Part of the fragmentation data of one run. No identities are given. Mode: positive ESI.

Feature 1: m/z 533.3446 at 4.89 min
400.294; 2 / 399.293; 20 / 398.290; 100 / 258.170; 7 / 226.179; 13 / 140.145; 3 / 132.065; 2

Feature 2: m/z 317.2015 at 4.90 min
315.311; 3 / 299.208; 5 / 298.203; 6 / 297.190; 3 / 284.165; 3 / 281.193; 3 / 280.223; 4 / 280.189; 7 / 268.191; 4 / 238.180; 3 / 222.186; 3 / 216.123; 4 / 212.163; 5 / 204.101; 4 / 198.090; 3 / 196.074; 4 / 185.082; 3 / 184.076; 3 / 181.051; 3 / 171.126; 3 / 164.148; 3 / 152.057; 10 / 137.130; 3 / 137.062; 7 / 136.061; 100 / 135.029; 3 / 119.036; 5 / 82.068; 4

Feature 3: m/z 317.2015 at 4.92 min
302.198; 6 / 298.202; 8 / 297.204; 4 / 280.191; 4 / 277.146; 4 / 262.181; 7 / 256.167; 3 / 252.193; 8 / 224.161; 4 / 210.151; 5 / 210.052; 3 / 198.088; 4 / 196.132; 7 / 194.151; 5 / 185.123; 6 / 164.889; 6 / 157.103; 4 / 156.023; 3 / 152.057; 14 / 136.062; 100 / 135.036; 4 / 130.092; 5 / 129.068; 5 / 119.088; 3 / 119.036; 4 / 110.093; 4 / 107.084; 6 / 98.974; 5

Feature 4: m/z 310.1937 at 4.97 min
308.254; 2 / 302.198; 5 / 298.202; 4 / 280.187; 2 / 262.181; 3 / 222.147; 2 / 210.149; 3 / 206.155; 3 / 194.152; 4 / 192.140; 3 / 185.123; 3 / 157.112; 4 / 137.064; 11 / 136.062; 100 / 96.080; 3 / 91.055; 2

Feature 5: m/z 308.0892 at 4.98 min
308.090; 64 / 303.199; 3 / 302.195; 8 / 285.174; 4 / 281.193; 3 / 280.194; 3 / 262.182; 4 / 252.195; 2 / 210.149; 5 / 206.154; 4 / 194.154; 4 / 185.120; 2 / 185.085; 3 / 184.076; 3 / 172.077; 3 / 171.069; 9 / 157.113; 3 / 157.074; 4 / 151.119; 2 / 137.065; 6 / 136.061; 100 / 133.099; 2 / 124.076; 2 / 120.042; 3 / 119.033; 3 / 96.082; 3 / 95.086; 3 / 94.066; 3

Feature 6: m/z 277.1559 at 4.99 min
277.156; 24 / 268.095; 8 / 263.140; 33 / 254.137; 8 / 242.157; 7 / 240.139; 37 / 233.131; 25 / 204.045; 6 / 201.043; 9 / 198.090; 12 / 197.082; 15 / 190.076; 20 / 188.068; 5 / 186.088; 7 / 185.084; 17 / 184.076; 47 / 182.097; 5 / 177.070; 10 / 174.052; 7 / 172.071; 13 / 171.068; 100 / 170.061; 9 / 164.060; 31 / 148.066; 8 / 140.075; 8 / 136.933; 7 / 136.070; 7 / 98.978; 6

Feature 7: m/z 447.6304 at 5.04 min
406.058; 2 / 360.076; 3 / 342.064; 6 / 325.056; 4 / 324.053; 7 / 316.085; 8 / 315.091; 7 / 314.085; 72 / 306.083; 11 / 305.080; 100 / 299.078; 4 / 298.074; 21 / 282.088; 2 / 280.063; 22 / 269.100; 15 / 268.096; 94 / 186.032; 2 / 152.056; 24 / 150.077; 2 / 139.112; 2 / 137.064; 6 / 137.047; 5 / 136.061; 87 / 125.095; 2 / 124.087; 3 / 109.100; 3 / 95.088; 2 / 91.054; 2

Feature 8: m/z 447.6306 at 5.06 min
342.066; 4 / 324.054; 5 / 316.088; 6 / 315.090; 5 / 314.086; 40 / 306.084; 6 / 305.080; 58 / 299.077; 3 / 298.075; 10 / 281.066; 3 / 280.064; 17 / 269.100; 11 / 268.097; 49 / 164.117; 2 / 152.056; 38 / 150.076; 3 / 147.119; 2 / 137.064; 7 / 136.061; 100 / 135.033; 2 / 133.102; 3 / 118.066; 3

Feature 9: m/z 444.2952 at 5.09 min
444.295; 35 / 428.266; 3 / 384.074; 6 / 314.086; 7 / 305.080; 7 / 298.075; 4 / 273.190; 5 / 272.184; 32 / 268.095; 7 / 259.173; 3 / 258.169; 43 / 254.176; 4 / 242.171; 3 / 240.233; 4 / 240.158; 6 / 224.163; 3 / 200.165; 4 / 198.148; 9 / 186.150; 8 / 184.133; 5 / 182.152; 5 / 172.133; 4 / 168.138; 5 / 154.123; 6 / 137.096; 3 / 137.064; 3 / 136.061; 100 / 123.117; 3

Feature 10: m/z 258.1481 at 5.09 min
258.148; 70 / 240.138; 10 / 226.120; 7 / 212.108; 11 / 200.102; 6 / 199.098; 16 / 198.091; 100 / 196.077; 5 / 188.069; 7 / 186.097; 5 / 186.055; 16 / 185.082; 29 / 184.075; 59 / 183.068; 12 / 175.061; 25 / 174.054; 16 / 172.076; 14 / 170.058; 7 / 162.055; 14 / 160.073; 15 / 159.066; 38 / 158.997; 6 / 158.060; 35 / 147.064; 7 / 146.060; 17 / 130.066; 13 / 104.061; 5 / 98.976; 36

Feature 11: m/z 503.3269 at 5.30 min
261.167; 13 / 260.164; 76 / 245.172; 16 / 244.169; 100 / 242.153; 2

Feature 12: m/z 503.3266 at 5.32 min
261.167; 11 / 260.164; 75 / 245.172; 16 / 244.169; 100 / 242.153; 4

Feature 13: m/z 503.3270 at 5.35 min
261.167; 17 / 260.164; 85 / 245.173; 18 / 244.169; 100 / 242.153; 3

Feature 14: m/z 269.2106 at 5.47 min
226.123; 5 / 212.104; 4 / 210.092; 3 / 201.111; 4 / 201.087; 3 / 200.102; 17 / 199.097; 93 / 198.927; 3 / 198.091; 100 / 196.071; 11 / 185.081; 17 / 184.075; 53 / 183.069; 7 / 182.095; 11 / 173.083; 7 / 172.076; 28 / 171.104; 3 / 170.062; 9 / 163.070; 3 / 160.073; 20 / 159.069; 45 / 154.067; 3 / 145.050; 7 / 136.061; 7 / 135.076; 3 / 121.102; 4 / 110.110; 4 / 96.058; 3

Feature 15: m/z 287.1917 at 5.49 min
271.188; 4 / 270.185; 44 / 269.099; 6 / 268.096; 15 / 258.174; 4 / 257.154; 5 / 212.106; 6 / 198.091; 4 / 186.134; 3 / 185.085; 4 / 178.132; 4 / 175.062; 3 / 173.083; 5 / 172.976; 5 / 172.075; 4 / 164.120; 9 / 159.068; 19 / 139.113; 4 / 137.064; 4 / 136.062; 100 / 133.099; 4 / 129.082; 4 / 125.096; 4 / 123.116; 4 / 109.100; 7 / 97.101; 4 / 93.069; 4 / 81.071; 4

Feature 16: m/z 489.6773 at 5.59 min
489.677; 9 / 370.095; 5 / 343.118; 6 / 342.117; 51 / 335.189; 3 / 334.114; 9 / 333.111; 100 / 329.103; 3 / 328.102; 26 / 320.100; 4 / 319.096; 34 / 314.085; 10 / 305.081; 12 / 298.074; 4 / 280.064; 4 / 269.099; 4 / 268.096; 25

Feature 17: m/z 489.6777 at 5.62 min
489.678; 10 / 370.097; 3 / 343.120; 5 / 342.117; 56 / 335.110; 2 / 334.114; 12 / 333.111; 100 / 328.101; 24 / 320.098; 3 / 319.096; 34 / 314.086; 12 / 305.080; 13 / 298.074; 3 / 280.065; 4 / 269.100; 4 / 268.096; 25

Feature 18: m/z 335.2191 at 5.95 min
335.218; 100 / 317.210; 8 / 294.121; 10 / 293.169; 17 / 292.959; 8 / 263.135; 10 / 260.206; 8 / 241.159; 8 / 227.140; 8 / 219.146; 15 / 212.179; 11 / 212.163; 8 / 199.093; 11 / 178.085; 8 / 169.026; 10 / 163.111; 10 / 162.075; 8 / 158.095; 8 / 155.963; 8 / 154.122; 8 / 145.071; 8 / 144.089; 11 / 142.081; 8 / 129.070; 8 / 117.069; 8 / 109.102; 8 / 103.076; 10 / 60.081; 10

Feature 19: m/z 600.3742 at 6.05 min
600.376; 100 / 466.353; 5 / 430.275; 6 / 429.269; 15 / 428.264; 54 / 412.271; 10 / 410.255; 3 / 287.185; 4 / 286.181; 8 / 271.191; 3 / 260.162; 3 / 258.170; 20 / 256.152; 3 / 243.162; 3 / 242.159; 3 / 241.161; 6 / 240.159; 70 / 224.162; 3 / 223.150; 5 / 222.149; 21 / 194.153; 3 / 172.133; 3 / 171.102; 3 / 154.122; 4 / 137.096; 3 / 133.086; 3 / 109.101; 5 / 81.072; 3

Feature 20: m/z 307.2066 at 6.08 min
305.152; 4 / 286.193; 3 / 271.166; 5 / 250.180; 5 / 231.132; 5 / 208.034; 8 / 197.070; 3 / 195.025; 14 / 194.016; 3 / 184.134; 4 / 176.066; 5 / 162.061; 3 / 159.063; 5 / 158.060; 9 / 156.105; 4 / 155.094; 3 / 148.115; 4 / 142.086; 4 / 137.064; 10 / 136.061; 100 / 135.079; 4 / 134.075; 4 / 119.033; 6 / 115.055; 3 / 111.081; 3 / 108.080; 3 / 105.071; 4 / 91.054; 5

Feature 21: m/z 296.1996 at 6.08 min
296.200; 100 / 240.135; 2 / 228.136; 3 / 214.119; 2 / 200.105; 5 / 199.097; 5 / 198.089; 3 / 187.095; 2 / 186.219; 2 / 186.087; 18 / 185.081; 33 / 184.075; 22 / 173.081; 7 / 172.075; 32 / 168.079; 2 / 160.076; 8 / 159.068; 67 / 156.083; 2 / 149.134; 2 / 147.117; 5 / 143.087; 3 / 133.102; 4 / 119.083; 3 / 109.103; 2 / 109.065; 2 / 98.976; 3 / 95.086; 2 / 91.054; 2

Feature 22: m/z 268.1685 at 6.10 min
268.169; 100 / 225.113; 2 / 224.107; 4 / 212.103; 6 / 211.097; 37 / 210.090; 71 / 199.097; 3 / 198.090; 12 / 197.082; 8 / 196.075; 19 / 186.090; 3 / 185.082; 7 / 184.074; 28 / 183.067; 37 / 173.081; 2 / 172.075; 12 / 160.073; 5 / 159.067; 47 / 158.060; 3 / 156.080; 2 / 146.058; 3 / 145.052; 11

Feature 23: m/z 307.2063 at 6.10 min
305.149; 4 / 284.188; 3 / 257.154; 5 / 220.207; 4 / 216.124; 4 / 206.146; 6 / 195.024; 7 / 194.032; 3 / 184.135; 4 / 175.062; 8 / 171.056; 3 / 168.100; 3 / 164.100; 3 / 162.083; 3 / 159.066; 6 / 158.060; 7 / 142.088; 4 / 140.142; 3 / 137.068; 4 / 136.083; 5 / 136.062; 100 / 135.077; 4 / 119.034; 3 / 105.070; 3 / 96.082; 2 / 95.085; 6 / 91.055; 3 / 57.037; 3

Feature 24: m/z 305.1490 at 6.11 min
305.149; 50 / 220.054; 6 / 219.028; 8 / 207.044; 4 / 206.037; 10 / 204.050; 5 / 198.147; 4 / 197.069; 6 / 196.065; 6 / 195.025; 17 / 194.033; 9 / 193.027; 45 / 185.072; 5 / 176.068; 6 / 175.062; 39 / 172.075; 7 / 158.059; 33 / 157.037; 5 / 146.023; 5 / 145.098; 5 / 144.045; 4 / 142.088; 7 / 136.112; 7 / 136.062; 100 / 134.026; 5 / 120.079; 6 / 107.085; 5 / 91.055; 4

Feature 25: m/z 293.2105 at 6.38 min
293.211; 46 / 224.108; 7 / 221.043; 6 / 212.105; 4 / 210.092; 5 / 198.092; 10 / 197.083; 3 / 196.074; 6 / 194.096; 3 / 186.093; 7 / 185.082; 19 / 184.075; 33 / 183.070; 10 / 177.124; 4 / 172.075; 12 / 165.139; 5 / 162.131; 4 / 160.075; 4 / 159.067; 100 / 159.033; 3 / 158.061; 3 / 151.111; 5 / 145.054; 4 / 133.106; 3 / 130.064; 3 / 121.066; 3 / 95.086; 4 / 81.070; 5

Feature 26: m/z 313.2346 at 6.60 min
313.234; 100 / 296.201; 23 / 269.103; 11 / 268.096; 58 / 260.161; 13 / 230.114; 10 / 217.101; 9 / 216.101; 11 / 212.105; 20 / 212.070; 8 / 202.085; 11 / 200.111; 8 / 198.093; 10 / 188.072; 12 / 186.096; 10 / 184.077; 11 / 183.068; 10 / 175.063; 25 / 174.053; 23 / 173.082; 23 / 172.075; 36 / 162.054; 23 / 160.072; 25 / 159.067; 73 / 158.060; 21 / 136.059; 8 / 107.049; 14 / 79.053; 11

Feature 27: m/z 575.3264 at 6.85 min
452.247; 4 / 434.239; 3 / 404.281; 2 / 372.289; 3 / 362.174; 2 / 361.168; 12 / 324.127; 3 / 318.206; 2 / 279.232; 10 / 261.169; 2 / 260.167; 3 / 258.096; 4 / 257.103; 12 / 256.099; 100 / 197.153; 2 / 192.137; 5 / 190.122; 2 / 186.033; 8 / 177.147; 3 / 176.143; 13 / 153.126; 2 / 124.087; 9

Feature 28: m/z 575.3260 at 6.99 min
452.246; 2 / 404.279; 5 / 298.092; 5 / 297.097; 15 / 296.094; 100 / 285.135; 2 / 284.131; 14 / 268.099; 3 / 261.167; 2 / 260.164; 3 / 234.149; 5 / 232.132; 6 / 216.136; 2 / 212.036; 2 / 204.174; 3 / 200.001; 2 / 186.029; 3 / 141.127; 3 / 124.086; 10 / 97.101; 2

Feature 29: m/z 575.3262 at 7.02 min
452.247; 3 / 404.280; 4 / 388.286; 2 / 298.095; 3 / 297.097; 13 / 296.094; 100 / 285.133; 3 / 284.130; 21 / 268.098; 3 / 261.167; 4 / 260.164; 3 / 248.128; 2 / 234.147; 6 / 232.133; 5 / 216.137; 3 / 215.128; 2 / 214.122; 2 / 212.037; 2 / 204.176; 3 / 200.001; 3 / 186.025; 4 / 124.087; 9

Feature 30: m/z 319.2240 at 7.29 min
319.223; 100 / 316.232; 5 / 286.102; 5 / 255.213; 5 / 220.045; 5 / 219.173; 5 / 219.043; 9 / 217.161; 7 / 210.116; 5 / 184.074; 5 / 183.116; 5 / 171.118; 6 / 159.123; 6 / 157.101; 6 / 149.133; 9 / 148.119; 7 / 143.089; 5 / 141.070; 5 / 137.060; 5 / 136.061; 14 / 132.094; 6 / 131.085; 5 / 119.087; 6 / 107.088; 7 / 99.080; 5 / 79.057; 6 / 75.067; 5

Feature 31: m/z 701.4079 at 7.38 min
701.409; 100 / 556.354; 3 / 555.349; 10 / 531.275; 2 / 504.251; 2 / 503.246; 7 / 411.298; 1 / 410.295; 4 / 409.292; 20 / 357.188; 2 / 333.114; 2 / 316.109; 3 / 315.104; 21 / 239.160; 2 / 211.130; 4 / 185.077; 2 / 184.073; 44 / 169.047; 1 / 125.000; 1

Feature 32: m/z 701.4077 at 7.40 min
701.408; 100 / 699.481; 1 / 556.354; 3 / 555.350; 10 / 531.276; 2 / 504.252; 2 / 503.248; 10 / 411.298; 1 / 410.298; 5 / 409.292; 23 / 357.188; 1 / 333.118; 3 / 316.108; 2 / 315.103; 20 / 239.163; 1 / 211.129; 4 / 185.075; 3 / 184.072; 61 / 169.046; 1

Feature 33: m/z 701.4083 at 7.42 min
701.407; 100 / 556.352; 4 / 555.351; 13 / 532.281; 2 / 531.279; 5 / 504.248; 3 / 503.245; 10 / 410.296; 6 / 409.292; 26 / 385.219; 1 / 333.114; 3 / 316.109; 3 / 315.104; 27 / 239.162; 4 / 211.129; 5 / 185.076; 2 / 184.072; 58 / 169.045; 1

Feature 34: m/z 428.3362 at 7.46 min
428.335; 52 / 411.307; 36 / 410.305; 100 / 364.300; 21 / 355.320; 21 / 354.314; 49 / 350.285; 37 / 291.152; 9 / 287.200; 15 / 286.201; 48 / 268.097; 13 / 258.175; 10 / 238.179; 12 / 228.196; 83 / 215.085; 9 / 214.181; 11 / 212.164; 14 / 198.182; 13 / 196.077; 10 / 188.071; 14 / 169.084; 18 / 168.080; 46 / 156.078; 12 / 154.156; 10 / 144.085; 33 / 130.064; 17 / 86.060; 13 / 85.031; 14

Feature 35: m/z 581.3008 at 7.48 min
581.301; 13 / 535.257; 5 / 373.179; 4 / 372.179; 26 / 371.175; 100 / 354.171; 2 / 298.216; 7 / 272.200; 3 / 270.184; 2 / 269.176; 3 / 268.169; 7 / 268.095; 7 / 260.165; 6 / 226.087; 2 / 189.114; 6 / 184.073; 3

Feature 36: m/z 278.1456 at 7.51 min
278.146; 6 / 266.947; 2 / 266.151; 2 / 264.129; 6 / 242.136; 12 / 241.110; 8 / 228.139; 4 / 228.120; 6 / 221.131; 3 / 219.115; 3 / 214.122; 6 / 213.111; 3 / 207.114; 20 / 205.116; 2 / 200.107; 2 / 196.071; 3 / 190.078; 3 / 189.115; 3 / 183.066; 2 / 178.076; 4 / 173.082; 10 / 172.076; 3 / 160.071; 8 / 159.067; 100 / 158.968; 3 / 149.024; 4 / 144.046; 2

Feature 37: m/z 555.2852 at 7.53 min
555.285; 100 / 536.373; 1 / 483.265; 2 / 442.259; 1 / 441.255; 2 / 384.272; 1 / 346.163; 2 / 345.159; 13 / 328.156; 2 / 317.129; 1 / 296.198; 1 / 294.147; 3 / 288.193; 1 / 268.097; 1 / 266.154; 1 / 261.166; 1 / 260.165; 7 / 258.169; 1 / 258.149; 1 / 244.169; 2 / 242.155; 1 / 242.114; 2 / 240.160; 2 / 222.148; 1 / 212.164; 1 / 190.123; 1 / 189.113; 1 / 95.087; 1

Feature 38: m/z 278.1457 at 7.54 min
278.148; 11 / 242.136; 10 / 241.105; 4 / 228.140; 6 / 228.118; 7 / 227.113; 8 / 219.113; 4 / 214.121; 7 / 213.114; 4 / 207.115; 19 / 199.083; 4 / 198.073; 4 / 189.117; 3 / 188.071; 3 / 186.092; 4 / 185.085; 4 / 183.068; 4 / 179.082; 4 / 176.068; 6 / 173.084; 11 / 172.074; 4 / 171.067; 3 / 165.067; 3 / 160.071; 4 / 159.067; 100 / 149.021; 11 / 145.051; 10 / 131.057; 4

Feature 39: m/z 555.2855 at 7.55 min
555.284; 100 / 553.342; 1 / 553.284; 1 / 538.389; 1 / 536.365; 1 / 483.264; 1 / 442.266; 1 / 441.259; 1 / 384.278; 1 / 346.163; 5 / 345.161; 11 / 328.156; 1 / 294.149; 2 / 261.167; 2 / 260.165; 7 / 258.169; 1 / 245.175; 1 / 244.170; 3 / 242.156; 1 / 242.116; 1 / 240.158; 2 / 226.093; 1 / 189.115; 1 / 177.128; 1 / 163.114; 1 / 152.056; 1 / 137.131; 1 / 109.102; 1

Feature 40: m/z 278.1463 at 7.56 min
278.147; 14 / 264.131; 4 / 242.134; 6 / 241.111; 5 / 236.113; 3 / 228.138; 5 / 228.122; 5 / 227.111; 4 / 221.128; 4 / 214.124; 4 / 213.112; 5 / 207.114; 24 / 194.924; 6 / 190.072; 3 / 188.106; 3 / 179.081; 4 / 178.075; 3 / 176.061; 3 / 174.094; 3 / 173.083; 15 / 165.069; 3 / 161.082; 3 / 160.074; 5 / 159.068; 100 / 158.969; 3 / 149.023; 7 / 145.071; 4 / 145.053; 3

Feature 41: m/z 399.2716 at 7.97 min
399.271; 100 / 397.194; 5 / 383.870; 5 / 341.363; 5 / 306.240; 5 / 296.207; 5 / 280.131; 5 / 269.129; 5 / 262.704; 6 / 260.164; 40 / 255.212; 6 / 244.175; 5 / 242.153; 23 / 229.977; 5 / 219.173; 5 / 186.126; 4 / 186.093; 5 / 179.137; 5 / 175.062; 11 / 160.071; 6 / 159.071; 5 / 145.105; 5 / 143.036; 6 / 140.119; 6 / 136.062; 26 / 129.067; 5 / 129.002; 7 / 128.072; 6

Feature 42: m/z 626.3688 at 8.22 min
626.368; 5 / 624.039; 3 / 543.911; 2 / 525.895; 4 / 301.127; 15 / 300.123; 74 / 286.185; 5 / 270.077; 3 / 254.081; 9 / 227.089; 15 / 226.086; 100 / 198.091; 6 / 184.072; 2

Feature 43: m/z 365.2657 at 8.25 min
365.265; 100 / 363.723; 3 / 303.225; 3 / 296.337; 2 / 294.303; 3 / 287.990; 2 / 277.135; 2 / 273.221; 2 / 248.138; 2 / 224.165; 3 / 217.122; 2 / 205.096; 2 / 193.119; 2 / 184.075; 4 / 178.100; 2 / 177.126; 2 / 168.103; 3 / 152.059; 2 / 151.152; 2 / 138.138; 2 / 136.065; 2 / 123.082; 2 / 121.099; 2 / 110.070; 2 / 109.107; 5 / 89.007; 2 / 86.099; 2 / 80.946; 2

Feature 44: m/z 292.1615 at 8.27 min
292.162; 12 / 256.150; 8 / 255.125; 3 / 250.122; 3 / 242.152; 4 / 242.135; 4 / 235.148; 5 / 233.133; 3 / 228.138; 5 / 221.131; 7 / 216.102; 2 / 197.085; 3 / 189.115; 2 / 173.083; 11 / 165.067; 2 / 163.098; 6 / 159.068; 100 / 145.053; 3

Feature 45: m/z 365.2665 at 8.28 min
365.266; 100 / 347.209; 4 / 337.188; 4 / 335.153; 3 / 333.248; 4 / 316.169; 3 / 296.335; 6 / 282.314; 4 / 277.135; 4 / 196.027; 4 / 174.057; 4 / 157.101; 4 / 153.090; 3 / 152.054; 4 / 143.014; 4 / 132.099; 6 / 120.082; 4 / 115.022; 3 / 111.116; 3 / 95.086; 4

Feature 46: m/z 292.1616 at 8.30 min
292.160; 12 / 278.147; 4 / 256.151; 13 / 255.125; 9 / 242.151; 5 / 241.127; 3 / 235.147; 3 / 233.132; 3 / 228.137; 3 / 227.131; 3 / 221.132; 9 / 189.115; 2 / 186.091; 2 / 184.074; 2 / 179.084; 2 / 178.075; 4 / 173.083; 18 / 172.074; 4 / 165.068; 3 / 163.099; 9 / 160.071; 4 / 159.068; 100 / 145.054; 2

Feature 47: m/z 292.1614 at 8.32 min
292.161; 16 / 278.147; 3 / 256.150; 9 / 255.125; 5 / 242.133; 3 / 235.145; 2 / 233.131; 3 / 228.140; 4 / 227.130; 3 / 221.130; 7 / 189.115; 2 / 186.090; 3 / 185.082; 4 / 184.074; 3 / 179.082; 3 / 173.083; 14 / 172.075; 3 / 165.066; 3 / 163.099; 5 / 160.071; 4 / 159.068; 100

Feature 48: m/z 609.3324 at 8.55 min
609.333; 100 / 607.384; 1 / 578.392; 1 / 537.312; 1 / 526.889; 1 / 525.895; 1 / 515.382; 1 / 370.237; 1 / 349.269; 1 / 349.199; 1 / 348.198; 2 / 346.164; 3 / 345.160; 8 / 326.214; 1 / 298.209; 1 / 286.177; 2 / 284.164; 1 / 282.145; 1 / 281.097; 1 / 280.135; 1 / 265.269; 1 / 260.167; 1 / 255.118; 1 / 242.122; 1 / 184.073; 1 / 173.094; 1 / 109.102; 1 / 81.070; 1

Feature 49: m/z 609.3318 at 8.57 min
609.332; 100 / 607.831; 1 / 607.420; 1 / 538.319; 1 / 537.314; 1 / 525.898; 1 / 516.377; 1 / 515.382; 1 / 371.247; 1 / 349.278; 1 / 349.201; 1 / 348.193; 2 / 346.161; 2 / 345.159; 5 / 344.154; 1 / 331.146; 1 / 329.170; 1 / 286.181; 1 / 264.267; 1 / 260.168; 2 / 258.152; 1 / 242.114; 1 / 237.081; 1 / 189.115; 1 / 184.076; 1 / 174.055; 1 / 151.129; 1 / 122.080; 1

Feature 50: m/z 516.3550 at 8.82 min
514.354; 10 / 501.376; 8 / 500.372; 48 / 486.366; 2 / 483.371; 3 / 482.366; 6 / 470.364; 10 / 453.356; 4 / 452.353; 13 / 369.316; 2 / 363.170; 3 / 260.160; 3 / 247.240; 4 / 186.078; 4 / 137.064; 7 / 136.062; 100 / 135.116; 3 / 99.046; 2 / 95.084; 3

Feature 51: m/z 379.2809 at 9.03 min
379.281; 100 / 377.344; 4 / 322.275; 3 / 321.210; 3 / 307.150; 3 / 292.151; 4 / 289.215; 5 / 284.283; 4 / 282.186; 5 / 272.204; 4 / 270.182; 5 / 268.167; 11 / 251.142; 5 / 231.211; 3 / 223.097; 3 / 213.164; 4 / 210.077; 5 / 199.144; 4 / 184.076; 7 / 163.148; 4 / 155.085; 3 / 137.097; 4 / 136.061; 4 / 135.077; 3 / 133.101; 8 / 110.104; 5 / 109.063; 4 / 85.100; 4

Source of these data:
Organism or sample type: Pseudomonas aeruginosa
Instrument: impact
Setting: static 24-well plate, 37 C
Time: 72 h
Strain: PAO1
Medium: Soothill artificial sputum medium
Porcine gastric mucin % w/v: 0.5
Title: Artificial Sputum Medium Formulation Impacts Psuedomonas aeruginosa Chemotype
